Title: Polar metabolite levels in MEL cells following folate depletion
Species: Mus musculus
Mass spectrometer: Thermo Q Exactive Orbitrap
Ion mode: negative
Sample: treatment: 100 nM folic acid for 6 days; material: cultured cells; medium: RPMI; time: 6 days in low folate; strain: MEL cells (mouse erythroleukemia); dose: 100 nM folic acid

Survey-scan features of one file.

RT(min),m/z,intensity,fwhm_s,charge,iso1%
6.15,127.004,7.4e4,16,-,-
6.15,125.900,7.3e4,26,-,-
6.15,159.030,6.4e4,19,-,-
6.15,367.016,5.0e4,17,-,-
6.15,88.997,4.4e4,26,-,-
6.15,136.992,3.2e4,35,-,-
6.15,170.083,3.1e4,16,-,-
6.15,211.009,2.8e4,19,-,-
6.17,114.937,1.0e5,4,-,-
6.17,147.947,3.7e4,35,-,-
6.17,103.040,2.4e4,7,-,-
6.19,255.125,2.6e4,13,-,-
6.22,372.027,9.4e4,30,-,-
6.22,152.036,9.0e4,36,-,-
6.22,166.997,8.9e4,33,-,-
6.22,485.205,5.7e4,55,-,-
6.22,113.996,4.8e4,24,-,-
6.22,137.004,4.1e4,27,-,-
6.22,489.182,3.6e4,17,-,-
6.24,152.981,1.3e5,53,-,-
6.24,156.031,1.1e5,55,-,-
6.24,171.031,4.1e4,12,-,-
6.27,172.026,1.9e5,84,-,-
6.27,191.009,7.2e4,24,-,-
6.27,325.042,5.4e4,36,-,-
6.27,270.947,4.9e4,45,-,-
6.27,127.898,4.7e4,52,-,-
6.27,296.027,4.1e4,17,-,-
6.27,337.043,3.6e4,10,-,-
6.27,138.988,2.5e4,9,-,-
6.29,256.992,1.7e5,24,-,-
6.29,73.030,1.4e5,23,-,-
6.29,288.054,1.2e5,29,-,-
6.29,191.029,9.8e4,14,-,-
6.29,127.999,9.6e4,30,-,-
6.29,487.022,9.2e4,20,-,-
6.29,327.058,7.4e4,19,-,-
6.29,377.055,7.1e4,19,-,-
6.29,173.027,5.4e4,81,-,-
6.29,332.985,5.2e4,13,-,-
6.29,263.005,3.9e4,12,-,-
6.29,259.964,3.9e4,13,-,-
6.31,148.034,3.7e5,30,-,-
6.31,281.016,3.3e5,26,-,-
6.31,373.023,2.5e5,36,-,-
6.31,217.017,2.2e5,30,-,-
6.31,408.048,1.7e5,23,-,-
6.31,365.057,1.5e5,23,-,-
6.31,115.021,1.1e5,42,-,-
6.31,133.015,1.1e5,53,-,-
6.31,129.039,1.0e5,9,-,-
6.31,141.020,1.0e5,16,-,-
6.31,399.042,9.3e4,26,-,-
6.31,313.005,9.2e4,32,-,-
6.31,410.048,7.8e4,16,-,-
6.31,144.007,7.7e4,32,-,-
6.31,129.059,7.1e4,35,-,-
6.31,354.962,6.9e4,29,-,-
6.31,274.021,6.4e4,39,-,-
6.31,130.999,6.3e4,39,-,-
6.31,287.058,4.8e4,19,-,-
6.31,216.020,4.6e4,20,-,-
6.31,113.000,4.5e4,58,-,-
6.31,364.042,4.4e4,30,-,-
6.31,91.745,3.2e4,25,-,-
6.34,392.037,4.9e5,24,1,25
6.34,129.023,1.8e5,22,-,-
6.34,263.041,1.6e5,29,-,-
6.34,181.013,1.5e5,45,-,-
6.34,127.004,1.4e5,26,-,-
6.34,503.197,1.0e5,24,-,-
6.34,114.937,1.0e5,38,-,-
6.34,129.014,9.3e4,17,-,-
6.34,418.045,8.2e4,19,-,-
6.34,212.018,7.9e4,24,-,-
6.34,251.042,6.8e4,24,-,-
6.34,173.002,5.8e4,38,-,-
6.34,481.066,4.6e4,22,-,-
6.34,407.029,4.3e4,17,-,-
6.34,190.950,4.2e4,39,-,-
6.36,369.009,3.5e5,22,-,-
6.36,390.050,3.4e5,30,-,-
6.36,214.120,3.3e5,23,-,-
6.36,131.024,2.3e5,45,-,-
6.36,385.053,2.1e5,23,-,-
6.36,250.057,1.8e5,22,-,-
6.36,290.946,1.3e5,36,-,-
6.36,216.016,1.1e5,46,-,-
6.36,151.002,1.1e5,26,-,-
6.36,281.052,9.7e4,23,-,-
6.36,400.034,8.4e4,20,-,-
6.36,112.004,7.5e4,23,-,-
6.36,275.042,5.6e4,36,-,-
6.36,155.023,5.5e4,36,-,-
6.36,343.030,5.2e4,33,-,-
6.36,583.062,4.9e4,9,-,-
6.36,287.022,4.6e4,14,-,-
6.36,96.993,4.6e4,17,-,-
6.36,101.013,4.3e4,10,-,-
6.36,270.987,4.2e4,16,-,-
6.36,125.036,3.7e4,16,-,-
6.36,123.007,2.9e4,24,-,-
6.36,141.093,2.7e4,9,-,-
6.39,71.014,4.5e5,23,1,7
6.39,355.053,2.6e5,35,-,-
6.39,382.064,2.0e5,30,-,-
6.39,118.015,2.0e5,32,-,-
6.39,218.031,1.6e5,30,-,-
6.39,387.020,1.6e5,30,1,38
6.39,392.049,1.4e5,30,-,-
6.39,363.039,1.3e5,23,-,-
6.39,146.018,1.2e5,27,-,-
6.39,385.027,1.1e5,17,-,-
6.39,153.055,1.0e5,16,-,-
6.39,272.040,7.5e4,9,-,-
6.39,300.018,6.8e4,27,-,-
6.39,325.019,6.3e4,38,-,-
6.39,363.022,6.0e4,37,-,-
6.39,384.983,5.0e4,24,-,-
6.39,313.019,4.8e4,10,-,-
6.39,88.997,4.1e4,58,-,-
6.39,402.994,3.9e4,20,-,-
6.41,321.047,3.3e5,35,1,19
6.41,199.013,2.1e5,78,-,-
6.41,100.012,1.6e5,29,-,-
6.41,308.987,1.3e5,24,-,-
6.41,211.023,9.0e4,30,-,-
6.41,405.030,9.0e4,35,-,-
6.41,251.018,9.0e4,22,-,-
6.41,469.011,6.8e4,27,-,-
6.41,136.992,6.0e4,35,-,-
6.41,272.945,5.8e4,27,-,-
6.41,164.057,5.7e4,36,-,-
6.41,306.052,5.6e4,27,-,-
6.41,280.068,5.5e4,26,-,-
6.41,146.025,5.0e4,32,-,-
6.41,451.012,5.0e4,59,-,-
6.41,156.006,4.9e4,58,-,-
6.41,192.999,4.4e4,50,-,-
6.41,340.072,4.3e4,10,-,-
6.41,400.075,4.1e4,25,-,-
6.41,221.083,3.7e4,42,-,-
6.43,88.988,3.1e5,38,-,-
6.43,290.041,2.7e5,26,1,22
6.43,255.013,2.4e5,72,-,-
6.43,229.997,1.6e5,42,-,-
6.43,517.212,9.2e4,29,-,-
6.43,457.176,8.7e4,22,-,-
6.43,353.037,8.7e4,14,-,-
6.43,287.006,7.5e4,27,-,-
6.43,228.010,6.9e4,39,-,-
6.43,191.108,6.1e4,29,-,-
6.43,367.016,5.6e4,9,-,-
6.43,189.047,5.3e4,17,-,-
6.43,282.019,5.3e4,7,-,-
6.43,128.980,5.1e4,37,-,-
6.43,385.004,4.8e4,29,-,-
6.43,173.958,4.3e4,14,-,-
6.43,531.228,4.3e4,16,-,-
6.43,225.065,4.2e4,23,-,-
6.43,145.051,3.9e4,14,-,-
6.43,316.049,3.9e4,17,-,-
6.43,86.025,3.8e4,38,-,-
6.43,154.948,2.9e4,40,-,-
6.46,135.971,4.4e5,135,-,-
6.46,307.049,2.8e5,24,-,-
6.46,116.983,2.7e5,26,-,-
6.46,382.036,1.7e5,29,-,-
6.46,188.046,1.6e5,39,-,-
6.46,156.054,1.1e5,14,-,-
6.46,124.988,9.0e4,40,-,-
6.46,162.041,8.8e4,25,-,-
6.46,149.035,8.6e4,23,-,-
6.46,156.999,8.5e4,25,-,-
6.46,208.047,7.4e4,36,-,-
6.46,288.930,6.6e4,37,-,-
6.46,386.036,6.2e4,40,-,-
6.46,346.043,6.1e4,12,-,-
6.46,113.013,5.4e4,24,-,-
6.46,356.057,5.2e4,25,-,-
6.46,140.036,4.2e4,29,-,-
6.46,185.119,3.5e4,10,-,-
6.48,379.017,1.9e5,27,-,-
6.48,191.029,1.2e5,19,-,-
6.48,389.054,8.7e4,30,-,-
6.48,129.069,6.3e4,26,-,-
6.48,254.029,5.5e4,10,-,-
6.48,429.153,5.5e4,20,-,-
6.48,137.004,4.3e4,43,-,-
6.51,408.061,1.1e5,32,-,-
6.51,125.901,9.9e4,23,-,-
6.51,89.028,8.4e4,13,-,-
6.51,154.015,8.1e4,84,-,-
6.51,210.034,6.2e4,32,-,-
6.51,128.981,5.6e4,38,-,-
6.51,179.015,4.8e4,9,-,-
6.51,459.328,4.8e4,32,-,-
6.51,158.083,4.3e4,22,-,-
6.51,176.029,4.1e4,27,-,-
6.51,128.971,4.1e4,20,-,-
6.51,332.985,4.0e4,13,-,-
6.53,226.013,1.8e5,69,-,-
6.53,191.030,1.1e5,39,-,-
6.53,261.043,5.4e4,35,-,-
6.53,270.977,3.9e4,25,-,-
6.53,238.128,3.7e4,33,-,-
6.53,172.971,2.8e4,14,-,-
6.55,129.025,1.7e5,17,-,-
6.55,242.079,4.0e4,10,-,-
6.55,89.053,4.0e4,68,-,-
6.55,166.044,3.4e4,26,-,-
6.55,162.013,3.0e4,25,-,-
6.58,280.105,8.5e4,14,-,-
6.58,394.101,5.8e4,16,-,-
6.58,352.214,5.1e4,52,-,-
6.58,274.982,4.7e4,19,-,-
6.58,164.072,4.0e4,23,-,-
6.58,158.127,3.2e4,33,-,-
6.58,98.967,2.6e4,10,-,-
6.58,159.067,2.6e4,36,-,-
6.60,191.012,8.9e4,17,-,-
6.60,164.029,4.5e4,48,-,-
6.60,127.040,4.0e4,28,-,-
6.60,169.088,3.7e4,13,-,-
6.60,340.205,3.4e4,28,-,-
6.60,144.067,3.3e4,38,-,-
6.60,281.151,3.0e4,28,-,-
6.63,89.028,6.6e4,17,-,-
6.63,89.022,5.7e4,12,-,-
6.63,137.025,3.7e4,32,-,-
6.65,220.083,1.1e5,26,-,-
6.65,100.041,6.6e4,30,-,-
6.65,414.127,5.6e4,15,-,-
6.65,412.111,5.1e4,16,-,-
6.65,123.057,3.7e4,20,-,-
6.65,250.146,3.3e4,14,-,-
6.68,71.014,2.7e5,15,-,-
6.68,127.004,7.6e4,15,-,-
6.68,422.113,6.6e4,17,-,-
6.70,129.039,1.2e5,10,-,-
6.70,285.095,9.9e4,15,-,-
6.70,178.044,7.3e4,75,-,-
6.70,396.116,4.2e4,17,-,-
6.70,140.072,3.0e4,16,-,-
6.70,385.094,2.4e4,26,-,-
6.72,196.986,3.1e4,32,-,-
6.72,258.076,2.9e4,13,-,-
6.75,191.030,7.2e4,23,-,-
6.75,385.004,3.4e4,13,-,-
6.75,351.114,2.5e4,13,-,-
6.77,150.042,1.6e5,6,-,-
6.77,282.120,7.3e4,19,-,-
6.77,191.011,6.1e4,18,-,-
6.77,204.971,3.6e4,22,-,-
6.77,325.167,3.3e4,23,-,-
6.77,185.119,2.8e4,20,-,-
6.77,139.052,2.8e4,13,-,-
6.77,191.032,2.7e4,9,-,-
6.80,156.002,8.1e4,83,-,-
6.80,263.016,8.1e4,58,-,-
6.80,114.981,7.4e4,42,-,-
6.80,134.047,7.1e4,16,-,-
6.80,164.979,3.9e4,30,-,-
6.80,137.967,3.5e4,9,-,-
6.80,273.023,3.5e4,38,-,-
6.80,125.036,3.3e4,22,-,-
6.80,228.206,3.0e4,32,-,-
6.80,158.971,2.6e4,26,-,-
6.80,145.051,2.4e4,10,-,-
6.85,205.160,2.7e4,12,-,-
6.85,129.030,2.7e4,22,-,-
6.87,150.043,2.2e5,12,-,-
6.89,233.043,4.3e4,13,-,-
6.89,136.863,2.4e4,13,-,-
6.94,243.063,7.7e4,18,-,-
6.94,254.028,7.3e4,24,-,-
6.94,134.048,5.3e4,19,-,-
6.94,164.036,2.9e4,12,-,-
6.94,269.027,2.9e4,15,-,-
6.97,156.991,1.2e5,28,-,-
6.97,125.901,1.0e5,25,-,-
6.97,254.034,4.7e4,36,-,-
6.97,233.019,4.7e4,9,-,-
6.97,257.024,2.9e4,13,-,-
6.97,253.880,2.6e4,21,-,-
6.97,242.221,2.5e4,9,-,-
6.97,255.001,2.4e4,9,-,-
6.97,175.996,2.4e4,11,-,-
6.99,99.007,3.9e5,37,-,-
6.99,234.984,6.1e4,29,-,-
6.99,117.005,5.5e4,51,-,-
6.99,134.866,4.3e4,46,-,-
6.99,147.067,3.7e4,47,-,-
6.99,277.145,2.8e4,19,-,-
6.99,331.000,2.6e4,18,-,-
6.99,242.967,2.5e4,10,-,-
6.99,337.016,2.5e4,12,-,-
6.99,136.975,2.5e4,17,-,-
6.99,188.940,2.4e4,15,-,-
7.02,316.988,3.1e4,19,-,-
7.02,417.573,2.9e4,8,-,-
7.02,411.129,2.6e4,10,-,-
7.05,201.026,2.7e5,26,1,12
7.05,182.989,6.8e4,102,-,-
7.05,293.035,4.9e4,72,-,-
7.05,143.047,3.3e4,16,-,-
7.09,217.004,4.6e5,23,-,-
7.09,174.993,4.1e5,28,-,-
7.09,132.982,3.5e5,41,-,-
7.09,217.084,1.1e5,17,-,-
7.09,159.015,1.1e5,28,-,-
7.09,132.868,6.6e4,35,-,-
7.09,100.012,6.6e4,14,-,-
7.09,171.031,3.3e4,27,-,-
7.13,100.004,4.9e5,84,-,-
7.13,292.032,4.4e5,69,-,-
7.13,122.086,4.1e5,7,-,-
7.13,72.993,3.3e5,221,-,-
7.13,283.079,8.9e4,31,-,-
7.13,254.005,6.8e4,28,-,-
7.13,221.025,6.3e4,16,-,-
7.13,234.976,4.2e4,32,-,-
7.13,191.011,4.0e4,9,-,-
7.13,231.979,3.1e4,24,-,-
7.17,187.073,3.9e5,9,-,-
7.17,338.074,3.6e5,9,-,-
7.17,279.063,3.2e5,12,-,-
7.17,150.018,3.0e5,12,-,-
7.17,319.079,2.2e5,7,-,-
7.17,213.013,2.0e5,9,-,-
7.17,134.049,2.0e5,9,-,-
7.17,116.036,1.7e5,12,-,-
7.17,207.052,1.3e5,76,-,-
7.17,125.900,1.1e5,16,-,-
7.17,129.033,1.0e5,9,-,-
7.17,147.947,9.9e4,32,-,-
7.17,210.039,9.6e4,9,-,-
7.17,254.030,8.8e4,22,-,-
7.17,324.035,8.3e4,9,-,-
7.17,149.945,5.4e4,17,-,-
7.17,120.039,4.8e4,44,-,-
7.17,201.114,3.8e4,16,-,-
7.21,114.056,4.6e5,7,-,-
7.21,111.020,4.3e5,12,-,-
7.21,347.038,4.0e5,9,-,-
7.21,203.068,3.4e5,7,-,-
7.21,259.130,3.3e5,9,-,-
7.21,270.102,2.3e5,74,-,-
7.21,171.067,1.8e5,9,-,-
7.21,137.036,1.7e5,9,-,-
7.21,189.041,1.6e5,9,-,-
7.21,344.042,1.0e5,9,-,-
7.21,199.038,9.5e4,9,-,-
7.21,175.062,8.9e4,9,-,-
7.21,542.137,8.6e4,9,-,-
7.21,183.987,8.3e4,33,-,-
7.21,239.060,8.1e4,7,-,-
7.21,202.012,8.0e4,9,-,-
7.21,126.020,7.6e4,16,-,-
7.21,367.053,7.2e4,25,-,-
7.21,173.046,6.1e4,7,-,-
7.21,127.004,5.9e4,23,-,-
7.21,122.025,5.7e4,60,-,-
7.21,452.106,4.3e4,9,-,-
7.21,176.003,4.2e4,9,-,-
7.21,253.907,2.8e4,30,-,-
7.25,136.041,2.5e5,9,-,-
7.25,146.966,2.2e5,9,-,-
7.25,192.034,1.6e5,14,-,-
7.25,219.015,1.1e5,14,-,-
7.25,275.998,1.0e5,16,-,-
7.25,272.027,9.5e4,43,-,-
7.25,124.992,7.9e4,9,-,-
7.25,271.043,7.3e4,30,-,-
7.25,280.068,7.1e4,14,-,-
7.25,116.935,6.9e4,34,-,-
7.25,140.987,6.8e4,9,-,-
7.25,137.004,5.9e4,14,-,-
7.25,371.976,5.5e4,55,-,-
7.25,407.064,4.9e4,11,-,-
7.25,109.041,4.6e4,32,-,-
7.25,124.041,4.4e4,28,-,-
7.25,193.036,4.0e4,11,-,-
7.25,173.082,3.8e4,14,-,-
7.29,349.054,4.6e5,14,1,13
7.29,113.036,3.1e5,11,-,-
7.29,409.045,2.4e5,103,-,-
7.29,114.937,1.7e5,62,-,-
7.29,121.082,9.5e4,14,-,-
7.29,134.046,6.9e4,14,-,-
7.29,130.932,6.2e4,11,-,-
7.29,212.835,5.6e4,16,-,-
7.29,214.833,5.5e4,16,-,-
7.29,309.173,5.0e4,28,-,-
7.29,325.167,4.1e4,32,-,-
7.29,177.035,3.7e4,16,-,-
7.29,211.023,3.6e4,14,-,-
7.29,341.037,2.9e4,9,-,-
7.29,343.030,2.8e4,9,-,-
7.29,313.166,2.5e4,9,-,-
